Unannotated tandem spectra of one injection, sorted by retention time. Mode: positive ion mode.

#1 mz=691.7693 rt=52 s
mz=274.0920 rel=100.0
mz=197.0443 rel=41.0
mz=167.0326 rel=35.9
mz=204.0857 rel=32.0
mz=292.1007 rel=31.6
mz=219.1328 rel=30.3
mz=435.2086 rel=25.7
mz=126.0535 rel=21.4
mz=186.0764 rel=18.3
mz=144.0634 rel=18.1
mz=256.0816 rel=16.4
mz=214.0688 rel=16.0
mz=168.0636 rel=15.6
mz=138.0556 rel=14.7
mz=201.1233 rel=14.5
mz=179.0334 rel=12.5
mz=196.0581 rel=11.2
mz=275.0954 rel=10.9
mz=300.1194 rel=10.6
mz=215.0536 rel=10.5
mz=318.1289 rel=9.4
mz=381.1774 rel=9.4
mz=121.0261 rel=9.4
mz=495.1766 rel=8.8
mz=178.0481 rel=8.6
mz=151.0395 rel=8.0
mz=399.1819 rel=7.9
mz=436.2114 rel=7.9

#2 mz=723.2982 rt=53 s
mz=274.0911 rel=100.0
mz=186.0748 rel=56.3
mz=167.0353 rel=44.3
mz=555.2408 rel=41.7
mz=204.0852 rel=36.3
mz=603.2994 rel=33.6
mz=199.1067 rel=32.2
mz=217.1186 rel=30.9
mz=121.0271 rel=30.4
mz=144.0647 rel=30.0
mz=292.1008 rel=27.6
mz=126.0540 rel=27.3
mz=197.0430 rel=24.3
mz=573.2481 rel=23.7
mz=387.1907 rel=22.6
mz=256.0795 rel=21.3
mz=171.1109 rel=20.5
mz=214.0719 rel=20.3
mz=168.0640 rel=19.2
mz=318.1660 rel=18.8
mz=138.0542 rel=18.6
mz=179.0357 rel=17.2
mz=369.1798 rel=16.9
mz=537.2269 rel=16.7
mz=385.1717 rel=16.4
mz=293.1073 rel=15.9
mz=275.0982 rel=15.3
mz=556.2437 rel=15.3

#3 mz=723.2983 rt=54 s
mz=274.0913 rel=100.0
mz=204.0857 rel=61.2
mz=555.2406 rel=51.0
mz=197.0428 rel=47.3
mz=217.1187 rel=41.6
mz=292.1006 rel=40.4
mz=167.0323 rel=39.9
mz=573.2512 rel=38.0
mz=369.1771 rel=35.5
mz=186.0751 rel=33.1
mz=179.0330 rel=30.5
mz=168.0657 rel=29.6
mz=196.0570 rel=28.2
mz=603.2935 rel=26.9
mz=126.0538 rel=25.8
mz=144.0662 rel=25.8
mz=387.1881 rel=22.2
mz=199.1081 rel=21.5
mz=351.1660 rel=21.0
mz=215.0527 rel=20.3
mz=121.0290 rel=19.9
mz=138.0531 rel=19.9
mz=256.0826 rel=18.5
mz=268.1248 rel=18.5
mz=276.0925 rel=18.5
mz=574.2494 rel=17.7
mz=232.0823 rel=17.3
mz=275.0958 rel=16.1

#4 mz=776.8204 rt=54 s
mz=274.0914 rel=100.0
mz=204.0841 rel=47.9
mz=292.1001 rel=45.1
mz=197.0433 rel=40.4
mz=167.0333 rel=40.1
mz=605.3106 rel=38.1
mz=138.0541 rel=26.9
mz=399.1860 rel=24.8
mz=516.2672 rel=22.3
mz=126.0539 rel=21.9
mz=215.0566 rel=21.4
mz=121.0252 rel=18.3
mz=606.3158 rel=18.3
mz=417.1968 rel=16.8
mz=298.1357 rel=16.3
mz=229.1152 rel=15.5
mz=168.0651 rel=14.4
mz=275.0946 rel=14.4
mz=498.2593 rel=14.3
mz=186.0769 rel=13.0
mz=517.2704 rel=11.8
mz=214.0753 rel=11.2
mz=179.0334 rel=11.0
mz=196.0596 rel=10.6
mz=256.0798 rel=10.4
mz=316.1532 rel=10.4
mz=418.2020 rel=10.2
mz=166.0514 rel=10.1

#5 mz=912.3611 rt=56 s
mz=274.0919 rel=100.0
mz=292.1012 rel=40.3
mz=876.3925 rel=30.8
mz=660.2817 rel=30.2
mz=167.0340 rel=19.1
mz=204.0865 rel=18.2
mz=275.0935 rel=17.3
mz=256.0819 rel=15.0
mz=661.2896 rel=11.5
mz=197.0438 rel=10.7
mz=186.0766 rel=9.5
mz=126.0536 rel=9.3
mz=642.2745 rel=8.9
mz=217.1161 rel=8.8
mz=603.2910 rel=8.8
mz=215.0547 rel=8.7
mz=214.0718 rel=8.6
mz=877.3906 rel=8.4
mz=179.0335 rel=6.9
mz=232.0804 rel=6.7
mz=196.0600 rel=6.5
mz=624.2592 rel=6.5
mz=625.2594 rel=6.3
mz=495.1805 rel=5.8
mz=168.0652 rel=5.6
mz=292.0546 rel=5.1
mz=366.1368 rel=4.8
mz=121.0275 rel=4.7

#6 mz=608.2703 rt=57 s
mz=274.0894 rel=100.0
mz=121.0273 rel=61.1
mz=197.0455 rel=61.1
mz=204.0848 rel=54.9
mz=230.1144 rel=51.8
mz=196.0592 rel=50.3
mz=167.0330 rel=50.1
mz=186.0758 rel=45.1
mz=126.0556 rel=42.9
mz=197.1265 rel=42.9
mz=214.0708 rel=35.5
mz=172.0618 rel=35.3
mz=426.2278 rel=34.1
mz=215.0500 rel=32.4
mz=292.1025 rel=32.4
mz=199.1089 rel=29.7
mz=144.0631 rel=28.8
mz=217.1178 rel=28.5
mz=559.3040 rel=28.5
mz=256.0797 rel=27.8
mz=178.0487 rel=26.9
mz=444.2430 rel=26.1
mz=275.0963 rel=25.7
mz=541.2974 rel=24.9
mz=138.0533 rel=24.7
mz=343.1971 rel=24.7
mz=151.0378 rel=23.7
mz=179.0318 rel=23.7

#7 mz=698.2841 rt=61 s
mz=274.0913 rel=100.0
mz=204.0872 rel=31.3
mz=167.0328 rel=27.3
mz=186.0748 rel=23.3
mz=197.0445 rel=18.3
mz=138.0554 rel=18.1
mz=275.0926 rel=17.6
mz=292.1006 rel=17.3
mz=121.0271 rel=15.3
mz=234.1050 rel=13.6
mz=256.0814 rel=13.6
mz=216.0992 rel=12.5
mz=196.0587 rel=11.8
mz=215.1396 rel=11.8
mz=448.2356 rel=11.8
mz=435.2047 rel=11.4
mz=126.0532 rel=10.2
mz=214.0731 rel=10.2
mz=399.1888 rel=9.8
mz=495.1830 rel=9.8
mz=293.1017 rel=8.8
mz=219.1368 rel=8.4
mz=215.0531 rel=8.2
mz=179.0321 rel=7.7
mz=300.1173 rel=7.7
mz=201.1242 rel=7.6
mz=166.0517 rel=7.4
mz=232.0792 rel=7.3

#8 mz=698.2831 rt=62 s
mz=274.0919 rel=100.0
mz=204.0869 rel=33.2
mz=167.0339 rel=30.0
mz=215.1383 rel=29.3
mz=197.0442 rel=28.5
mz=234.1075 rel=24.2
mz=186.0756 rel=19.3
mz=216.0974 rel=18.9
mz=448.2376 rel=17.0
mz=292.1011 rel=16.9
mz=126.0533 rel=16.8
mz=256.0814 rel=16.2
mz=329.1808 rel=16.0
mz=196.0590 rel=14.5
mz=166.0483 rel=13.5
mz=121.0254 rel=12.3
mz=275.0952 rel=12.1
mz=215.0511 rel=10.7
mz=179.0346 rel=10.3
mz=217.0809 rel=9.9
mz=214.0697 rel=9.3
mz=138.0538 rel=9.2
mz=366.1402 rel=8.9
mz=495.1769 rel=8.9
mz=238.0699 rel=8.1
mz=132.0432 rel=8.0
mz=144.0663 rel=7.8
mz=110.0583 rel=7.4

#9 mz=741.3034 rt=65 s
mz=274.0931 rel=100.0
mz=204.0867 rel=41.4
mz=292.1009 rel=32.5
mz=197.0430 rel=31.5
mz=167.0318 rel=31.1
mz=138.0547 rel=29.3
mz=126.0557 rel=21.7
mz=366.1411 rel=20.5
mz=189.0845 rel=18.9
mz=161.0904 rel=18.3
mz=534.2761 rel=16.9
mz=186.0773 rel=16.5
mz=168.0664 rel=14.7
mz=535.2695 rel=14.7
mz=182.0464 rel=14.1
mz=270.1400 rel=13.5
mz=205.0890 rel=12.2
mz=112.0351 rel=11.6
mz=306.1632 rel=10.8
mz=498.2641 rel=10.6
mz=144.0597 rel=10.2
mz=288.1494 rel=10.2
mz=229.1221 rel=10.0
mz=399.1850 rel=10.0
mz=198.0788 rel=9.4
mz=367.1462 rel=9.4
mz=516.2728 rel=9.0
mz=82.0684 rel=8.8

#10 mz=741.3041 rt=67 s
mz=274.0912 rel=100.0
mz=534.2771 rel=36.8
mz=204.0876 rel=34.3
mz=292.1032 rel=31.2
mz=138.0537 rel=27.1
mz=535.2788 rel=26.3
mz=179.0328 rel=25.9
mz=197.0448 rel=23.2
mz=126.0531 rel=22.6
mz=201.1222 rel=16.0
mz=186.0759 rel=15.8
mz=219.1332 rel=13.6
mz=229.1189 rel=13.6
mz=256.0801 rel=13.3
mz=151.0376 rel=12.5
mz=122.0353 rel=10.7
mz=480.2529 rel=10.7
mz=189.0903 rel=10.3
mz=366.1376 rel=10.3
mz=399.1809 rel=10.3
mz=306.1693 rel=9.9
mz=516.2637 rel=9.7
mz=166.0532 rel=9.6
mz=156.0600 rel=9.4
mz=127.0621 rel=9.2
mz=167.0342 rel=9.2
mz=215.0525 rel=9.2
mz=232.0830 rel=9.2

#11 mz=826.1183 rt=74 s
mz=622.0281 rel=100.0
mz=188.0703 rel=52.9
mz=623.0301 rel=15.4
mz=205.0975 rel=12.1
mz=274.0936 rel=5.1
mz=189.0744 rel=4.4
mz=146.0603 rel=4.3
mz=167.0346 rel=4.2

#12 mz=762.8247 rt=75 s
mz=274.0915 rel=100.0
mz=167.0333 rel=50.1
mz=292.1016 rel=44.9
mz=204.0864 rel=38.6
mz=577.3165 rel=37.0
mz=460.2341 rel=33.2
mz=186.0750 rel=23.4
mz=197.0437 rel=21.3
mz=214.0735 rel=20.9
mz=343.1581 rel=18.4
mz=275.0947 rel=18.0
mz=121.0267 rel=16.1
mz=126.0533 rel=15.9
mz=242.1172 rel=15.9
mz=256.0780 rel=15.9
mz=534.2711 rel=15.9
mz=179.0311 rel=15.2
mz=138.0534 rel=15.0
mz=371.1950 rel=14.6
mz=361.1676 rel=14.4
mz=406.2076 rel=13.4
mz=578.3182 rel=13.1
mz=184.0633 rel=12.9
mz=260.1218 rel=12.9
mz=578.2853 rel=12.5
mz=377.2004 rel=12.3
mz=173.0964 rel=11.7
mz=232.0844 rel=11.7

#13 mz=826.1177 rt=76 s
mz=622.0278 rel=100.0
mz=188.0694 rel=42.4
mz=623.0350 rel=15.8
mz=189.0704 rel=10.0
mz=205.0964 rel=5.4
mz=204.0855 rel=5.1
mz=274.0909 rel=5.1
mz=206.0971 rel=4.6
mz=146.0602 rel=4.3
mz=540.0096 rel=4.3

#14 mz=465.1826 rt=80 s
mz=188.0703 rel=100.0
mz=146.0587 rel=39.7
mz=189.0746 rel=34.1
mz=144.0791 rel=19.0
mz=205.0965 rel=14.7
mz=159.0928 rel=11.7
mz=160.0405 rel=7.8
mz=138.0605 rel=7.6
mz=132.0839 rel=7.4
mz=142.0708 rel=7.4
mz=160.0859 rel=7.4
mz=306.0893 rel=7.4
mz=263.0897 rel=7.2
mz=170.0583 rel=7.0
mz=167.0768 rel=6.8
mz=143.0894 rel=6.7
mz=190.0667 rel=6.7
mz=213.0659 rel=6.7
mz=274.0016 rel=6.7
mz=278.0611 rel=6.7
mz=295.8841 rel=6.7
mz=120.0853 rel=6.3
mz=128.0517 rel=6.3
mz=147.0423 rel=6.3
mz=158.0565 rel=6.3
mz=179.1431 rel=6.3
mz=190.9744 rel=6.3
mz=255.0353 rel=6.3

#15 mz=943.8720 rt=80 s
mz=274.0920 rel=100.0
mz=292.1024 rel=42.4
mz=204.0877 rel=36.4
mz=203.1026 rel=19.7
mz=737.3029 rel=17.7
mz=256.0833 rel=17.5
mz=324.1366 rel=16.9
mz=939.3932 rel=14.8
mz=126.0530 rel=14.6
mz=178.0515 rel=12.1
mz=121.0300 rel=11.7
mz=167.0326 rel=10.5
mz=189.0693 rel=10.1
mz=179.0326 rel=9.9
mz=197.0434 rel=9.9
mz=293.1161 rel=9.7
mz=719.2920 rel=9.7
mz=460.2370 rel=9.3
mz=621.7206 rel=9.3
mz=334.1512 rel=9.1
mz=738.3152 rel=9.1
mz=196.0642 rel=8.8
mz=401.1454 rel=8.8
mz=109.0328 rel=8.6
mz=308.1098 rel=8.6
mz=316.1044 rel=8.6
mz=533.2277 rel=8.2
mz=148.0361 rel=8.0

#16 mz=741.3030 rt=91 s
mz=274.0912 rel=100.0
mz=534.2760 rel=56.5
mz=292.1021 rel=34.5
mz=189.0876 rel=24.9
mz=197.0437 rel=22.3
mz=275.0945 rel=22.2
mz=167.0327 rel=19.7
mz=204.0856 rel=19.6
mz=306.1650 rel=19.3
mz=126.0553 rel=18.0
mz=215.0544 rel=16.2
mz=229.1180 rel=16.1
mz=256.0826 rel=15.4
mz=316.1495 rel=12.4
mz=186.0772 rel=12.3
mz=179.0332 rel=12.1
mz=214.0692 rel=12.0
mz=201.1227 rel=11.7
mz=121.0273 rel=10.4
mz=288.1562 rel=9.4
mz=232.0818 rel=9.2
mz=535.2785 rel=8.9
mz=238.0699 rel=8.7
mz=498.2517 rel=8.3
mz=399.1864 rel=8.0
mz=219.1332 rel=7.9
mz=516.2701 rel=7.9
mz=196.0601 rel=7.3

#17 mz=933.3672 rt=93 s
mz=274.0904 rel=100.0
mz=660.2766 rel=29.6
mz=876.3914 rel=28.1
mz=204.0837 rel=25.2
mz=186.0753 rel=24.0
mz=316.1010 rel=17.7
mz=256.0810 rel=17.1
mz=292.1000 rel=16.9
mz=661.2854 rel=15.2
mz=366.1347 rel=15.0
mz=189.0794 rel=13.3
mz=138.0540 rel=13.1
mz=537.1972 rel=12.7
mz=324.1312 rel=12.3
mz=197.0463 rel=11.9
mz=334.1125 rel=11.9
mz=307.1153 rel=11.5
mz=275.0950 rel=11.2
mz=840.3650 rel=10.8
mz=603.2910 rel=10.6
mz=417.2075 rel=10.4
mz=662.2960 rel=9.8
mz=199.1053 rel=9.6
mz=367.1393 rel=9.6
mz=470.2101 rel=9.2
mz=878.3915 rel=9.0
mz=643.2703 rel=8.8
mz=84.0447 rel=8.5

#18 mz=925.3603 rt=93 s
mz=324.1359 rel=100.0
mz=534.2738 rel=47.8
mz=204.0869 rel=47.7
mz=307.1082 rel=46.6
mz=274.0913 rel=40.3
mz=292.1030 rel=27.5
mz=368.1273 rel=21.4
mz=325.1393 rel=20.3
mz=151.0865 rel=19.2
mz=106.0640 rel=19.0
mz=495.1795 rel=18.6
mz=174.0584 rel=17.8
mz=417.1966 rel=17.4
mz=306.1653 rel=14.8
mz=126.0538 rel=13.7
mz=366.1427 rel=13.0
mz=186.0756 rel=12.6
mz=147.0896 rel=12.3
mz=498.2533 rel=12.3
mz=737.3547 rel=11.7
mz=175.0844 rel=9.3
mz=657.2415 rel=9.3
mz=316.1476 rel=9.0
mz=189.0744 rel=8.9
mz=229.1195 rel=8.4
mz=191.0799 rel=8.2
mz=160.0405 rel=8.0
mz=309.1104 rel=8.0

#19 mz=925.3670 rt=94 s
mz=324.1354 rel=100.0
mz=534.2767 rel=39.9
mz=204.0869 rel=37.9
mz=292.1022 rel=33.2
mz=274.0908 rel=33.0
mz=186.0751 rel=27.5
mz=191.0896 rel=26.7
mz=366.1412 rel=26.3
mz=307.1063 rel=25.9
mz=535.2784 rel=21.2
mz=262.0904 rel=20.0
mz=168.0652 rel=19.6
mz=368.1263 rel=18.7
mz=175.0834 rel=17.9
mz=417.2099 rel=17.1
mz=316.1039 rel=15.1
mz=325.1342 rel=14.3
mz=279.1102 rel=14.1
mz=217.1137 rel=13.9
mz=121.0286 rel=13.2
mz=126.0557 rel=12.4
mz=292.0703 rel=12.0
mz=189.0727 rel=10.6
mz=293.1100 rel=9.8
mz=306.1692 rel=9.6
mz=536.2737 rel=9.4
mz=107.0746 rel=9.2
mz=528.1895 rel=9.2

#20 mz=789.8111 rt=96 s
mz=274.0904 rel=100.0
mz=344.1805 rel=63.1
mz=204.0846 rel=35.7
mz=292.1026 rel=34.5
mz=631.2919 rel=33.7
mz=167.0340 rel=23.1
mz=197.0437 rel=17.7
mz=345.1851 rel=17.4
mz=227.1011 rel=15.9
mz=275.0960 rel=15.3
mz=632.2926 rel=14.3
mz=186.0755 rel=14.2
mz=215.0542 rel=13.8
mz=121.0272 rel=12.5
mz=256.0832 rel=12.4
mz=185.0902 rel=11.8
mz=168.0626 rel=11.4
mz=179.0324 rel=11.4
mz=431.2094 rel=11.3
mz=232.0824 rel=10.5
mz=314.1299 rel=9.1
mz=214.0733 rel=8.0
mz=514.2126 rel=7.8
mz=144.0644 rel=7.7
mz=166.0500 rel=7.6
mz=613.2824 rel=7.5
mz=247.1290 rel=7.3
mz=138.0528 rel=7.2

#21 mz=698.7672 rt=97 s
mz=274.0913 rel=100.0
mz=204.0860 rel=38.9
mz=167.0344 rel=38.6
mz=197.0435 rel=28.9
mz=292.1028 rel=24.8
mz=121.0277 rel=21.4
mz=186.0762 rel=19.9
mz=316.1302 rel=16.5
mz=449.2043 rel=16.4
mz=256.0800 rel=15.1
mz=247.1120 rel=14.1
mz=275.0955 rel=14.0
mz=214.0700 rel=13.0
mz=196.0613 rel=12.3
mz=138.0541 rel=11.2
mz=446.2604 rel=11.0
mz=179.0341 rel=9.9
mz=185.0920 rel=9.5
mz=334.1410 rel=9.4
mz=366.1414 rel=9.0
mz=126.0545 rel=8.9
mz=144.0665 rel=7.9
mz=215.0540 rel=7.6
mz=428.2521 rel=7.5
mz=228.1324 rel=7.3
mz=219.1342 rel=7.0
mz=329.1789 rel=6.8
mz=276.0957 rel=6.7

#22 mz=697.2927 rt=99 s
mz=274.0912 rel=100.0
mz=167.0332 rel=30.6
mz=292.1016 rel=29.2
mz=197.0445 rel=27.1
mz=204.0867 rel=24.9
mz=179.0336 rel=19.7
mz=228.1339 rel=19.7
mz=126.0537 rel=18.9
mz=256.0806 rel=18.4
mz=186.0760 rel=18.4
mz=275.0934 rel=16.9
mz=121.0273 rel=15.4
mz=446.2617 rel=13.9
mz=247.1119 rel=13.8
mz=215.0548 rel=13.0
mz=449.2047 rel=13.0
mz=214.0706 rel=11.8
mz=219.1333 rel=11.6
mz=316.1316 rel=11.0
mz=428.2494 rel=10.9
mz=232.0798 rel=10.2
mz=329.1814 rel=10.1
mz=168.0628 rel=9.9
mz=366.1375 rel=9.8
mz=334.1421 rel=9.6
mz=138.0543 rel=9.1
mz=196.0606 rel=8.4
mz=151.0381 rel=7.8

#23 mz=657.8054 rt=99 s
mz=215.1387 rel=100.0
mz=274.0903 rel=92.3
mz=444.2433 rel=54.5
mz=186.0762 rel=46.9
mz=197.0448 rel=43.4
mz=167.0336 rel=32.6
mz=325.1898 rel=32.6
mz=292.1040 rel=30.4
mz=316.1851 rel=29.1
mz=232.0826 rel=25.7
mz=230.1104 rel=24.6
mz=426.2343 rel=23.3
mz=126.0522 rel=22.1
mz=204.0864 rel=18.9
mz=138.0550 rel=18.8
mz=121.0268 rel=18.6
mz=256.0804 rel=18.6
mz=331.1621 rel=17.4
mz=144.0665 rel=16.8
mz=196.0612 rel=16.6
mz=275.0971 rel=15.1
mz=343.1966 rel=15.1
mz=215.0539 rel=14.0
mz=216.1416 rel=13.8
mz=212.1026 rel=13.7
mz=151.0396 rel=13.5
mz=101.0687 rel=13.3
mz=640.3683 rel=13.1

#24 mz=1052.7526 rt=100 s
mz=274.0907 rel=100.0
mz=292.1017 rel=38.0
mz=204.0856 rel=35.1
mz=186.0758 rel=20.7
mz=167.0335 rel=19.5
mz=197.0433 rel=13.1
mz=126.0543 rel=10.4
mz=275.0957 rel=10.2
mz=138.0533 rel=9.9
mz=144.0641 rel=9.1
mz=366.1391 rel=9.0
mz=256.0797 rel=8.5
mz=121.0277 rel=8.1
mz=179.0331 rel=8.1
mz=530.2840 rel=7.1
mz=495.1799 rel=7.0
mz=215.0535 rel=6.0
mz=293.1061 rel=5.6
mz=168.0640 rel=5.3
mz=657.2324 rel=5.2
mz=205.0885 rel=5.2
mz=238.0688 rel=4.6
mz=232.0818 rel=4.1
mz=731.3189 rel=4.0

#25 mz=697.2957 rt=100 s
mz=274.0918 rel=100.0
mz=292.1012 rel=24.3
mz=204.0862 rel=23.5
mz=167.0332 rel=23.3
mz=197.0438 rel=23.2
mz=247.1083 rel=19.2
mz=316.1318 rel=18.7
mz=449.2047 rel=15.0
mz=256.0811 rel=14.9
mz=121.0276 rel=14.4
mz=446.2601 rel=13.6
mz=275.0949 rel=12.4
mz=179.0338 rel=12.2
mz=186.0757 rel=12.0
mz=126.0541 rel=11.7
mz=185.0920 rel=9.8
mz=214.0707 rel=9.5
mz=203.1030 rel=9.0
mz=196.0604 rel=8.1
mz=215.0545 rel=8.0
mz=228.1332 rel=7.6
mz=334.1411 rel=7.2
mz=138.0533 rel=7.2
mz=428.2481 rel=6.6
mz=232.0815 rel=6.5
mz=366.1377 rel=6.3
mz=116.0701 rel=5.9
mz=151.0391 rel=5.7

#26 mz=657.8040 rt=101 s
mz=274.0907 rel=100.0
mz=215.1374 rel=78.5
mz=444.2430 rel=50.0
mz=197.0436 rel=44.2
mz=157.0970 rel=36.7
mz=121.0273 rel=36.5
mz=167.0310 rel=31.5
mz=126.0544 rel=30.4
mz=204.0875 rel=29.0
mz=292.1033 rel=27.6
mz=185.0934 rel=27.1
mz=325.1862 rel=26.4
mz=196.0580 rel=25.9
mz=232.0842 rel=23.8
mz=445.2428 rel=23.6
mz=186.0750 rel=23.4
mz=315.1308 rel=23.4
mz=179.0343 rel=22.7
mz=230.1107 rel=22.2
mz=316.1809 rel=21.7
mz=151.0356 rel=20.3
mz=411.1851 rel=20.3
mz=203.1017 rel=18.7
mz=227.1008 rel=18.7
mz=96.0450 rel=17.3
mz=331.1591 rel=17.1
mz=150.0519 rel=16.6
mz=197.1299 rel=16.4

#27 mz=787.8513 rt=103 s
mz=274.0916 rel=100.0
mz=627.3685 rel=66.0
mz=167.0327 rel=30.0
mz=411.2563 rel=27.2
mz=138.0561 rel=24.5
mz=204.0860 rel=24.1
mz=179.0320 rel=23.0
mz=197.0432 rel=22.2
mz=628.3775 rel=21.0
mz=126.0529 rel=19.6
mz=217.1177 rel=14.1
mz=292.1023 rel=14.1
mz=318.1625 rel=13.7
mz=214.0706 rel=13.4
mz=186.0745 rel=13.3
mz=139.0567 rel=13.2
mz=412.2625 rel=13.2
mz=316.1022 rel=11.8
mz=215.0562 rel=10.8
mz=232.0812 rel=10.8
mz=256.0832 rel=10.7
mz=312.1873 rel=10.5
mz=144.0630 rel=10.1
mz=184.0599 rel=9.5
mz=169.1334 rel=9.4
mz=166.0488 rel=9.2
mz=199.1096 rel=9.1
mz=275.0944 rel=9.1

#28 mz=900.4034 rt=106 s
mz=274.0916 rel=100.0
mz=167.0340 rel=61.8
mz=204.0848 rel=59.1
mz=292.1015 rel=38.9
mz=197.0460 rel=32.4
mz=168.0626 rel=30.2
mz=138.0529 rel=27.8
mz=196.0604 rel=26.0
mz=366.1411 rel=26.0
mz=852.4825 rel=22.4
mz=186.0732 rel=22.2
mz=116.0709 rel=18.0
mz=853.4671 rel=17.3
mz=256.0849 rel=17.1
mz=205.0871 rel=15.6
mz=215.0558 rel=14.7
mz=126.0543 rel=14.4
mz=172.0593 rel=13.8
mz=126.0921 rel=13.3
mz=293.1113 rel=12.9
mz=847.4377 rel=12.7
mz=127.0760 rel=12.4
mz=144.1000 rel=12.2
mz=100.1098 rel=11.6
mz=100.0713 rel=11.3
mz=316.1054 rel=11.1
mz=179.0330 rel=10.7
mz=160.0482 rel=10.0

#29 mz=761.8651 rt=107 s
mz=274.0914 rel=100.0
mz=204.0863 rel=55.9
mz=186.0759 rel=36.0
mz=197.0433 rel=34.7
mz=292.1013 rel=31.6
mz=167.0336 rel=27.5
mz=126.0543 rel=26.9
mz=751.4368 rel=24.1
mz=211.1441 rel=20.0
mz=144.0649 rel=18.4
mz=753.4122 rel=17.7
mz=183.1494 rel=16.7
mz=138.0544 rel=16.3
mz=179.0348 rel=15.6
mz=256.0817 rel=13.2
mz=308.1963 rel=12.8
mz=121.0265 rel=12.5
mz=409.2425 rel=10.7
mz=215.0562 rel=10.3
mz=275.0952 rel=9.7
mz=650.3847 rel=9.1
mz=168.0643 rel=9.1
mz=205.0876 rel=8.4
mz=752.4348 rel=8.4
mz=391.2329 rel=7.8
mz=166.0502 rel=7.5
mz=214.0713 rel=7.5
mz=238.0708 rel=7.3

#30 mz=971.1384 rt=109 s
mz=622.0286 rel=100.0
mz=350.1157 rel=36.6
mz=106.0645 rel=22.5
mz=192.0476 rel=19.8
mz=174.0547 rel=18.5
mz=160.0424 rel=15.1
mz=623.0313 rel=11.4
mz=351.1186 rel=5.6
mz=333.0901 rel=4.3
mz=211.0713 rel=4.1

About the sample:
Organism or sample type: Mus musculus
Acquired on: impact
Material: feces
Genotype: ApoE knockout
Dataset: ApoE-Knockout Mice Hypoxia Antibiotics
Tags: Fecal, Mouse, Hypoxia
Repository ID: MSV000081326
